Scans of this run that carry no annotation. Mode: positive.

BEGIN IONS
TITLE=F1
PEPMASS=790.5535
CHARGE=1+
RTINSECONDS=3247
184.1615 10
505.2026 6
605.7007 100
612.7867 17
628.7708 31
642.6582 10
649.5767 55
692.6899 21
731.5413 10
END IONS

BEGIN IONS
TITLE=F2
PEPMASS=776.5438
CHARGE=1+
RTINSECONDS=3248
198.0397 100
312.2002 6
340.3088 16
385.1482 9
386.3704 8
387.4152 28
390.3055 21
391.3067 40
392.3164 39
402.3194 21
488.3074 11
652.9463 27
697.7606 23
758.4037 31
766.9896 4
END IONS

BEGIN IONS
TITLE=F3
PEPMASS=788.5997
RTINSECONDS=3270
183.9781 89
185.0828 100
367.3788 18
395.3932 12
405.9960 9
504.3794 23
505.2935 17
522.3500 13
651.5100 7
745.6510 14
770.6056 9
END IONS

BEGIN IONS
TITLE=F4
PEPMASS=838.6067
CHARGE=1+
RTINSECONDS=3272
184.0829 100
185.0493 43
186.0971 28
238.2708 6
293.0493 4
497.3632 5
499.4356 7
526.3307 13
554.4420 8
629.5496 11
653.6973 56
655.5305 21
END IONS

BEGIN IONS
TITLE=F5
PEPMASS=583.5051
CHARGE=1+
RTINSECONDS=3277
136.9609 6
181.0086 8
225.2007 8
271.3347 15
277.2136 18
279.2823 100
281.0332 12
285.0856 7
287.3336 7
295.2564 4
299.3377 13
311.3598 8
333.3315 5
341.2104 5
373.3305 6
465.6704 8
475.3874 12
523.6699 9
537.5408 5
564.7259 22
565.4706 5
END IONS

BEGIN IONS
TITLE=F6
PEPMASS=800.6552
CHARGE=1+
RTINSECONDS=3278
162.9549 4
184.0728 100
185.0762 19
186.0771 7
198.0884 42
757.5025 5
END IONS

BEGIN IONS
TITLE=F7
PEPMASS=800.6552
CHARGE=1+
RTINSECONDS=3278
184.8960 12
198.0817 50
294.9766 7
310.7213 9
313.0757 6
440.8667 19
459.1555 10
468.8339 4
475.9414 6
495.5847 6
582.4299 19
585.7664 16
620.6832 21
622.7770 7
659.5833 31
660.4150 47
676.7249 35
683.1083 27
740.5724 17
741.5308 88
756.4913 23
757.4713 88
769.2863 9
782.6340 100
END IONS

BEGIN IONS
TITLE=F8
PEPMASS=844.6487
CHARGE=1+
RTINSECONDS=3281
207.0683 10
256.1814 9
268.2981 15
431.7569 12
505.0325 5
506.2812 4
564.8501 9
637.7794 4
657.7283 26
659.7094 22
661.5717 4
697.0377 7
701.7587 15
702.6552 27
703.5852 80
730.1464 10
746.5485 30
747.8560 13
781.7134 15
784.6852 6
785.6007 100
801.2711 42
826.5640 6
END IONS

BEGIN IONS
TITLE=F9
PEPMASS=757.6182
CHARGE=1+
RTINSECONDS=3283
184.0267 10
195.9200 26
393.0200 5
633.9700 6
638.5160 10
659.5641 30
683.7897 9
698.5217 100
END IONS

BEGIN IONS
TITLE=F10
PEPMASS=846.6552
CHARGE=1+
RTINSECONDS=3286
280.2490 11
324.4008 7
426.3925 13
478.5224 22
496.3537 21
564.5631 16
565.7301 19
579.2766 50
580.3988 10
604.8556 27
605.6412 17
627.6417 100
654.4845 22
661.7761 62
679.3655 5
716.1237 15
724.8025 59
734.6202 20
746.7323 10
749.2842 35
771.1351 14
775.5786 31
784.6252 34
787.7048 76
808.6451 14
828.5620 20
829.5604 8
END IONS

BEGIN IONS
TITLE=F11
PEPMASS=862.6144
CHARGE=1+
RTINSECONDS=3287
184.0071 100
185.0498 16
186.0335 6
207.9898 14
651.6091 31
652.4443 5
655.6535 28
677.6769 51
695.4346 7
764.6425 20
775.5798 34
844.5878 5
END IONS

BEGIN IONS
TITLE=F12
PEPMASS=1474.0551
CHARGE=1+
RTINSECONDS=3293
361.3684 14
364.3277 24
387.3856 6
390.3065 11
484.2372 13
583.5135 10
609.5701 12
612.8495 5
706.4623 6
714.7032 5
723.8571 13
724.5321 100
725.4587 5
734.9475 7
749.6224 5
750.6134 97
773.7250 7
782.6426 28
786.7066 7
869.4814 7
939.8958 7
972.8920 37
1306.4960 5
1414.5988 16
END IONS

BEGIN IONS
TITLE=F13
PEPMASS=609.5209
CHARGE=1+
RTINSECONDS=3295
155.1974 24
161.1431 21
175.1510 20
197.1218 13
211.1370 15
265.2095 16
267.1548 43
269.2191 30
271.2698 24
279.3434 32
281.3489 15
283.2486 14
285.1208 39
287.2619 25
301.2887 18
305.3330 93
307.2779 23
367.4119 13
449.4423 14
471.4629 22
479.4114 14
483.5172 19
517.5786 36
519.6184 22
535.6266 61
545.6045 24
573.5686 39
591.5688 100
END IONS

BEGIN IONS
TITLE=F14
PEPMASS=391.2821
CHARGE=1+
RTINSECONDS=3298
292.7509 25
293.3560 100
391.2764 85
END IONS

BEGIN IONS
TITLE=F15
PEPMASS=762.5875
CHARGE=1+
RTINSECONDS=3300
184.0439 100
185.0245 20
354.0005 4
378.2956 12
385.2549 5
638.5043 11
END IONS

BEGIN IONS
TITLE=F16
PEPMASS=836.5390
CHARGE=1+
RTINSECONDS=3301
184.1329 100
185.0863 41
319.8608 10
540.8308 9
551.1981 30
652.6270 51
703.9160 7
718.3724 20
749.5104 21
776.5433 45
777.4365 72
END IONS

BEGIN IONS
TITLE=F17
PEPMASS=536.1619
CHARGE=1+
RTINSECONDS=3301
147.0656 4
149.0448 66
167.0553 14
221.0842 14
223.0633 11
225.0428 5
239.0948 6
281.0509 84
299.0614 100
326.9652 7
341.0174 11
344.9762 29
359.0283 16
415.0362 39
END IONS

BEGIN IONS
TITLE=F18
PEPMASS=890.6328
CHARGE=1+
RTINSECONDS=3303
213.0265 5
227.1566 7
262.0755 8
262.9884 14
292.2682 5
310.1503 7
481.5224 7
506.4523 8
596.4905 4
603.5460 5
628.4179 6
651.3698 16
705.6415 34
706.9816 14
708.2245 5
724.6138 9
749.5377 11
762.5330 5
803.5402 8
808.6997 100
834.7205 16
872.6074 27
END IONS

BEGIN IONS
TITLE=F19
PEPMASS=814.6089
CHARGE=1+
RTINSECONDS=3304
184.0729 100
185.0766 40
186.0773 38
187.0807 7
END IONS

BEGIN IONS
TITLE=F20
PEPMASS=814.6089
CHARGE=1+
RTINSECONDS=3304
183.9800 100
184.9852 31
185.9742 55
187.0685 10
528.4125 4
771.5452 11
END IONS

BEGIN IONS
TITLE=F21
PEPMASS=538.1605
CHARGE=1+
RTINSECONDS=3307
147.0652 6
149.0447 100
150.0436 12
151.0415 27
167.0552 18
169.0518 6
221.0838 13
223.0679 10
223.0750 10
225.0443 8
227.0393 4
239.0950 5
281.0509 58
282.0511 26
283.0480 66
299.0612 65
300.0620 31
301.0584 76
328.9633 8
343.0146 10
344.9754 16
345.9765 11
346.9734 38
359.0265 6
360.0290 4
361.0249 14
417.0339 28
END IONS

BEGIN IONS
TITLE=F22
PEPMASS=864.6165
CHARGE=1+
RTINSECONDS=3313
179.8834 5
184.0728 100
185.0763 17
201.1274 5
207.9971 20
310.9560 6
406.7634 6
550.5269 6
577.4898 7
724.4653 5
764.8455 6
END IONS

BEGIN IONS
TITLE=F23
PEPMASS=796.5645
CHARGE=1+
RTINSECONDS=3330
627.5432 9
653.6294 38
654.5756 20
655.5758 100
END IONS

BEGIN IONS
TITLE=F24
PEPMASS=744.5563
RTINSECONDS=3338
184.0041 9
280.3411 11
510.3547 9
603.5291 100
699.3937 7
726.0941 5
741.7731 5
END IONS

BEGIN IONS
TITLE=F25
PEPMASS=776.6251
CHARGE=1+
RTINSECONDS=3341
184.0213 100
185.0591 32
186.0992 9
361.3655 5
390.4807 5
416.2755 7
776.6226 12
END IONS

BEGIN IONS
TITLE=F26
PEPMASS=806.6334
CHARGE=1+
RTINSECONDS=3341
183.9612 100
222.0736 8
382.2834 8
436.7171 40
466.2223 8
497.2361 20
524.1328 8
600.5210 7
644.5359 18
651.5034 21
665.6344 25
788.8511 45
801.3738 11
END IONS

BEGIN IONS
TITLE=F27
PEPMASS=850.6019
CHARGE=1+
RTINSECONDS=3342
437.4357 5
651.5680 13
665.6346 10
710.2677 5
791.5707 29
792.6171 100
END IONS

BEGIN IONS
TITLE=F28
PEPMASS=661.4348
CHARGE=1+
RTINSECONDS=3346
437.1867 7
493.2496 47
549.3122 100
605.3749 73
661.4371 20
END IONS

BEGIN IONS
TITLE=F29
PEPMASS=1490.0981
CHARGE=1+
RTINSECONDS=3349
603.5556 73
604.5579 100
605.5416 46
743.9821 5
744.6147 43
745.5776 68
746.5352 37
END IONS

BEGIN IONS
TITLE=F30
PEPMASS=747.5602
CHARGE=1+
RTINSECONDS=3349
184.0991 100
185.0863 14
417.2687 9
463.4252 5
475.1422 4
482.2277 7
604.6456 6
605.6768 10
606.5635 15
648.3480 4
649.5396 14
675.0740 6
718.3392 8
730.9027 9
END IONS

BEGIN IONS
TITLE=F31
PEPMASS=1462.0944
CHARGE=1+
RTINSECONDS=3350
184.0729 100
451.0984 4
577.5165 18
578.5186 12
603.5284 13
604.5426 13
700.4963 4
793.5168 4
859.3786 4
1262.8135 4
1262.9764 4
1298.3788 10
END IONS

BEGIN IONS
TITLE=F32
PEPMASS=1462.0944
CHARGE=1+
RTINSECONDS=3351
322.0482 4
480.4250 14
577.6217 30
579.2244 15
603.6619 24
604.5378 8
681.5217 6
718.6810 96
719.7023 23
732.5641 20
742.5502 18
744.6516 100
745.5858 51
758.6509 43
1161.1508 4
1201.6929 12
1210.6058 6
1403.4164 31
1420.2523 10
1459.7495 9
1462.0818 22
END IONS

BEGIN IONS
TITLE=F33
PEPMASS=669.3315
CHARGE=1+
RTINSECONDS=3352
277.2889 7
295.2900 95
339.9774 26
652.2487 100
END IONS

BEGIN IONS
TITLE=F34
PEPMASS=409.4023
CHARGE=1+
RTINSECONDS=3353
317.3870 4
355.3704 100
END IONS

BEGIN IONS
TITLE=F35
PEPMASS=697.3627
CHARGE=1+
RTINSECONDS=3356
141.0938 6
220.9827 14
283.2283 69
292.3421 12
313.2361 36
365.2371 12
371.7831 36
386.2401 18
410.4330 10
415.3279 13
438.3252 16
451.4849 11
465.4200 8
475.0063 30
478.5548 14
492.6755 11
494.4680 6
504.4957 18
507.5273 30
551.5069 16
554.5359 14
573.5524 94
599.4863 100
623.5961 14
638.3408 53
655.7499 6
679.7440 80
680.4810 35
END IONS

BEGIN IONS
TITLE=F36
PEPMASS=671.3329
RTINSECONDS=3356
277.3341 7
295.3051 59
296.3335 18
297.3709 33
339.8734 9
340.9470 9
342.0140 15
653.0886 7
654.2560 100
END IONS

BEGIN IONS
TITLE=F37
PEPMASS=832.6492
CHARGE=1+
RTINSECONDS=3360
146.9814 23
184.0728 100
221.0659 5
369.1549 4
627.5220 7
649.5151 32
691.4565 6
END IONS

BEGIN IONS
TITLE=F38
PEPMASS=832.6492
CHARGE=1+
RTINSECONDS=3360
429.1321 12
549.2500 5
649.7461 14
691.6992 6
773.6031 100
789.5486 20
799.6807 8
815.6102 13
END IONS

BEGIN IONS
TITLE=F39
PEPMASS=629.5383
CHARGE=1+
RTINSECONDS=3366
269.2027 5
270.1759 5
341.3377 50
342.2952 100
343.2663 62
END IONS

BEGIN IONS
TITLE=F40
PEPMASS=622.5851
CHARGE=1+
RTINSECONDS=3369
280.2108 23
295.9657 26
433.1620 39
434.2441 25
442.2786 25
509.0867 52
510.2391 11
566.5192 100
605.5320 37
END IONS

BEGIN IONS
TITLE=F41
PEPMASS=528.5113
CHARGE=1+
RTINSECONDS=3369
262.1566 100
262.9890 20
264.3282 4
284.3023 7
469.4607 20
470.4564 4
END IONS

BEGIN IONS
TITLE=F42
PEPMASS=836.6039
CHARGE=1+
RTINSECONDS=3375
183.9942 87
651.5275 100
776.5806 7
777.5422 19
END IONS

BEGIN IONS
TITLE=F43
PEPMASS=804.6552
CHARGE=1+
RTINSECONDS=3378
262.2925 10
338.4145 7
391.3223 13
422.4520 11
542.6664 7
546.6397 9
608.4405 5
612.6286 14
624.5425 100
642.6268 37
663.8571 10
761.8231 25
END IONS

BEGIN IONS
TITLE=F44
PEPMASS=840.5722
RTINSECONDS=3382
183.9852 91
185.0150 18
186.1411 8
602.4978 4
655.6246 100
742.7136 15
777.6431 8
781.6018 11
822.7446 6
END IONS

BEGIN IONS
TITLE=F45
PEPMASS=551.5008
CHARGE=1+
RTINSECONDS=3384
123.0616 4
125.0638 2
137.0728 5
151.1232 3
165.1934 2
211.1070 2
221.2457 6
239.1687 49
313.3188 2
422.4005 30
551.5090 100
END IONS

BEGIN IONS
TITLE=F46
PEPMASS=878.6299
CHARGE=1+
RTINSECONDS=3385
280.0553 10
382.3414 36
491.0238 35
520.4158 15
537.0906 39
540.2438 38
613.3497 45
624.8113 18
654.6813 7
659.4758 45
741.6123 36
754.4995 28
790.4980 17
822.6290 26
835.5802 70
836.5187 14
860.4883 100
861.8409 28
END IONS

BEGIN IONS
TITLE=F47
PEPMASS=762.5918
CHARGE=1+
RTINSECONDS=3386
184.0739 100
185.0403 5
426.3889 4
479.3311 6
552.2031 5
565.3297 4
745.1185 5
END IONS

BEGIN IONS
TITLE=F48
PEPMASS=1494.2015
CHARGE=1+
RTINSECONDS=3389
746.6266 88
747.6122 100
748.5807 21
760.6401 13
761.6343 17
762.6501 4
929.7227 5
930.6497 9
1434.0825 4
END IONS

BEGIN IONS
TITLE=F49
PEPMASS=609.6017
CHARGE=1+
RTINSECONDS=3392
187.1629 7
307.2791 9
327.3205 5
338.1588 5
339.2860 6
423.3993 56
465.5547 9
480.4609 5
498.1414 5
513.4312 5
517.5582 5
519.5201 10
537.5543 59
551.5295 100
553.2833 8
561.3444 7
567.2945 7
591.5610 41
592.4868 6
593.5581 6
604.3379 5
END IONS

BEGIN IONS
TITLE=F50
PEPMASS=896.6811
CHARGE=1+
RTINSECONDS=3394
240.8844 9
244.0500 10
246.0526 7
262.0634 15
316.8626 7
588.3813 11
606.5383 7
612.3484 11
613.4768 10
632.3242 7
651.7479 9
655.6049 12
689.7261 26
711.5736 94
713.5928 8
740.6729 7
755.6256 17
759.6406 7
798.6575 25
809.6392 100
814.6582 21
826.5490 16
833.9838 11
836.6096 23
837.7422 17
838.5831 9
862.6241 7
878.7081 43
END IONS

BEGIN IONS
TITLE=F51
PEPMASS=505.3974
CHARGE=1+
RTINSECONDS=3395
146.9091 25
217.2065 34
222.2098 35
267.2883 18
277.7093 74
349.3789 25
391.4573 33
393.4642 26
407.4048 27
431.3774 35
447.1272 21
448.8641 16
487.2747 100
END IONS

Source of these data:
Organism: Mus musculus
Mass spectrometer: LTQ Orbitrap Velos
Study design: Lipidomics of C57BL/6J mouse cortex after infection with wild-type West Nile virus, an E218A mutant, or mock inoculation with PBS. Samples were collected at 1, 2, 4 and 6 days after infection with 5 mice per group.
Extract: MPLEx chloroform/methanol, lipid phase
Material: brain cortex
Method: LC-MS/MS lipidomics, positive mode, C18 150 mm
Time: 1 days
Strain: C57BL/6J
Treatment: wild-type West Nile virus
Title: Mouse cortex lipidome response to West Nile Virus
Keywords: omics, lipidomics, WNV
